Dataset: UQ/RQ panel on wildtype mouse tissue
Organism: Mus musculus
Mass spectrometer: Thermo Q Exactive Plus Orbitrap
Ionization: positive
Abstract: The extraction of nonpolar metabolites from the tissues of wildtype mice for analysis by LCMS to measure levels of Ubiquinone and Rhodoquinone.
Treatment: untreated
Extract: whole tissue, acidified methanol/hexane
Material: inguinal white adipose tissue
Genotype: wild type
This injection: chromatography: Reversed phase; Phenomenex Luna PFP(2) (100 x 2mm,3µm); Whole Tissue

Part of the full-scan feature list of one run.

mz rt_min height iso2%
877.7 8.30 2.1e4 -
958.7 8.31 9.1e3 -
880.8 8.31 2.0e4 -
829.6 8.31 1.7e4 -
852.7 8.31 1.5e4 -
878.8 8.31 1.5e4 -
667.6 8.31 1.2e4 -
668.6 8.31 3.0e4 -
657.5 8.31 1.7e4 -
639.6 8.31 9.5e3 -
685.4 8.32 3.9e4 -
613.6 8.32 2.2e4 -
601.5 8.32 1.6e4 -
944.3 8.32 1.0e4 -
638.6 8.32 2.4e4 -
876.8 8.32 9.5e3 -
943.7 8.32 2.8e4 -
644.5 8.32 2.8e4 -
773.6 8.32 2.6e4 -
769.6 8.32 1.7e4 -
743.5 8.32 1.6e4 -
610.6 8.33 2.6e4 -
888.7 8.33 2.0e4 -
606.6 8.33 1.2e4 -
646.8 8.33 1.1e4 -
818.6 8.33 1.0e4 -
852.6 8.33 1.0e4 -
668.6 8.33 3.2e4 -
696.7 8.33 2.7e4 -
695.5 8.33 2.0e4 -
774.6 8.33 1.8e4 -
659.5 8.33 1.4e4 -
956.7 8.33 1.2e4 -
690.5 8.33 9.9e3 -
664.6 8.33 9.1e3 -
687.5 8.33 9.0e3 -
639.6 8.33 1.1e4 -
901.7 8.34 2.3e4 -
628.5 8.34 2.3e4 -
843.7 8.34 2.2e4 -
